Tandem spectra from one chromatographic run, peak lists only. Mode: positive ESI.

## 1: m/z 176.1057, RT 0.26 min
strong (>30%): 135.0793 150.0549 176.1057
medium (5-30%): 82.0531 83.0617 88.0230 94.0539 95.0507 95.0619 108.0697 122.0616 134.0713 135.0330 161.0838
weak (<5%): 120.0570 136.0837 145.0297 153.0911

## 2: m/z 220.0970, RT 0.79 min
strong (>30%): 90.9772 163.0389 220.0969
medium (5-30%): 85.0294 97.0298 119.0508 130.0874 176.0725 178.1240
weak (<5%): 90.0564 95.0502 99.0457 114.9659 123.1170 135.0448 198.9803

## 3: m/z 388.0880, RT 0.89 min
strong (>30%): 163.0389
medium (5-30%): 135.0461 145.0302 155.0724 164.0426 173.0840

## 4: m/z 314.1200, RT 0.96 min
strong (>30%): 81.0712 85.0298 152.0706 194.0821
medium (5-30%): 93.9910 97.0297 102.0930 106.0758 132.0935 163.0408 216.1258 218.0842 269.1026 273.9460

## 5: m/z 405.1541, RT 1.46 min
strong (>30%): 208.0604
medium (5-30%): 131.0874 163.0410 177.0573 178.0518 180.0681 191.1093 196.0640 199.0399 209.0642 209.1172 224.0557 226.0746 227.1317 389.1869
weak (<5%): 85.0660 137.0487 145.0296

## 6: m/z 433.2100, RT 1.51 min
strong (>30%): 155.0703 433.2072
medium (5-30%): 83.0498 111.0457 156.0761 163.0412 173.0833 193.0887 217.1105 237.1117 389.1817
weak (<5%): 219.1033

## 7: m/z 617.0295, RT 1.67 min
strong (>30%): 150.9913 163.0392 237.0073 255.0218 264.9910 454.9991
medium (5-30%): 100.9924 131.0029 145.0301 149.0141 158.9985 164.0443 169.0045 177.0070 190.9888 207.0202 209.0000 221.0003 273.0326 283.0012 436.9980 456.0050

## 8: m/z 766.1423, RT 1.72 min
strong (>30%): 163.0390 185.0448 231.0117 231.0512 396.0908
medium (5-30%): 185.0253 203.0552 232.0170 233.0199 294.0313 393.0438 394.0488 397.1012
weak (<5%): 118.9385 164.0440 186.0475 216.0284 232.0538 312.0429 380.1020 395.0554 499.6899

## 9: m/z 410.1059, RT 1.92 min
strong (>30%): 203.0525 248.0530
medium (5-30%): 185.0448 229.1201 231.0993 249.0606 249.1134
weak (<5%): 204.0587 231.1368 248.0296 266.9861

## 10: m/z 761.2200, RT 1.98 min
strong (>30%): 178.0499 196.0604 208.0603
medium (5-30%): 150.0550 166.0500 179.0535 180.0660 194.0477 209.0636 212.0551 224.0553 226.0710
weak (<5%): 197.0666 207.1385 242.0658 409.1838

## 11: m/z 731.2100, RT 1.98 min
strong (>30%): 178.0499 196.0605
medium (5-30%): 150.0549 166.0500 179.0532 194.0448
weak (<5%): 212.0553

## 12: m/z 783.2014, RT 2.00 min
strong (>30%): 185.0421 380.0951 409.1831 410.1057 411.2037 426.0999
medium (5-30%): 203.0556 218.0424 231.0475 248.0529 381.0979 396.0959 410.1942 411.1152 411.1648 425.1838 427.1123
weak (<5%): 267.9926

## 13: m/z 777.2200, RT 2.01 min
strong (>30%): 166.0499 194.0449 196.0605 212.0553 224.0553 242.0657
medium (5-30%): 153.0567 167.0534 178.0524 181.0369 195.0517 197.0640 207.1413 208.0604 224.0349 225.0588 226.0721
weak (<5%): 110.0616 123.0457 137.0491 138.0549 213.0622

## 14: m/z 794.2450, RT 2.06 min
strong (>30%): 196.0604 224.0553 242.0657
medium (5-30%): 166.0498 181.0372 194.0447 197.0669 212.0553 224.0348 225.0592 243.0690
weak (<5%): 153.0546 224.0249 409.1838

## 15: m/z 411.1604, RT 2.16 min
strong (>30%): 203.0528
medium (5-30%): 201.0400 231.1023 362.7979
weak (<5%): 85.0297 248.9741 320.9126

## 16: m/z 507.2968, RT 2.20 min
strong (>30%): 265.0854 507.2961
medium (5-30%): 112.1134 119.0493 120.0584 155.1200 243.2219 266.0893 329.1198 347.1314 436.2299 476.2610
weak (<5%): 84.0822 172.1463 177.0567 212.1776 244.2228 336.1622 450.2440 464.2652 477.2628 485.9037

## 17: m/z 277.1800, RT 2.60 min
strong (>30%): 87.0446 172.0968 261.1332
medium (5-30%): 155.0704 158.0813 173.0835 173.1025
weak (<5%): 81.0713 111.0456 123.1184 149.0253 202.1102 262.1364

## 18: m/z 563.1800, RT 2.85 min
strong (>30%): 295.0596 307.0595 313.0701 325.0702 337.0703 349.0704 363.0866 375.0857 379.0799 381.0974 387.0879 395.0755 405.0968 407.0751 423.1097 447.1088 497.1074 509.1530 510.1526
medium (5-30%): 365.0720 473.1298 511.1358

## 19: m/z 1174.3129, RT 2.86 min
strong (>30%): 453.0797 599.1365
medium (5-30%): 299.0545 329.0703 333.0368 349.0375 351.0475 353.0718 354.0749 395.0775 397.0919 413.0865 414.0974 415.1012 431.1045 433.1101 434.1159 435.0661 454.0906 455.1030 600.1406 601.1509

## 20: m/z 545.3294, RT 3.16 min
strong (>30%): 545.3294
weak (<5%): 89.0608 123.1569 189.8100 201.0564 391.0870 397.3755 429.1049 515.3269

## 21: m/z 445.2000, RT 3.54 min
strong (>30%): 133.0647 379.0814 401.2141 445.2033
medium (5-30%): 81.0712 187.0622 313.0743 353.0707 397.0992 402.2233
weak (<5%): 83.0869 127.0405 179.0028 197.1542 202.1099 299.0593 331.6627 337.0759 351.0885 353.1503 359.2073 417.0374

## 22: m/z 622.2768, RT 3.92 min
strong (>30%): 493.2341 622.2770
medium (5-30%): 89.0613 278.0773 349.1833 449.5072 494.2454 541.4802 604.2720
weak (<5%): 94.1122

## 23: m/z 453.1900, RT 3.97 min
strong (>30%): 453.1880
weak (<5%): 141.0886 211.0960 309.0247 413.2725

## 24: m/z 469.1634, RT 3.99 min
strong (>30%): 469.1627
weak (<5%): 79.7183

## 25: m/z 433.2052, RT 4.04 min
strong (>30%): 155.0703 433.2063
medium (5-30%): 83.0506 111.0445 129.0563 156.0738 173.0835 189.1151 217.1106 227.1314 389.1872
weak (<5%): 81.0710 123.1180 125.0976

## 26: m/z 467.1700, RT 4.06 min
strong (>30%): 467.1676
medium (5-30%): 133.0664
weak (<5%): 87.9992 130.9913 319.1185 441.8098

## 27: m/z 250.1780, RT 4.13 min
strong (>30%): 250.1820
medium (5-30%): 86.0612 226.9569
weak (<5%): 95.0500 103.1254 104.1080 109.1025 111.0459 123.0817 155.8878 163.1140 185.0519 217.1095

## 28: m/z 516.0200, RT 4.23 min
strong (>30%): 123.0208 185.0132 247.0052 249.0022
medium (5-30%): 149.0380 187.0127 248.0126 251.0022
weak (<5%): 98.9853 160.9779 224.9680 250.0074

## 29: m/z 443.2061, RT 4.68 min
strong (>30%): 133.0649 135.0805
medium (5-30%): 83.0505 93.0712 105.0714 111.0453 119.0868 129.0551 133.1031 136.0857 149.0619 163.0771
weak (<5%): 81.0711 91.0554 107.0867 121.1022 149.0971 179.0716 202.1101 309.1338

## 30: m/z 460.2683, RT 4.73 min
strong (>30%): 119.0858 230.2478
medium (5-30%): 135.0806 231.2511
weak (<5%): 120.0889 133.0667 230.2159

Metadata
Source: Zea mays
Acquired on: Q-Exactive
Health: infected
Method: Q-Exactive LC-MS/MS
Data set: 3D-Maize I
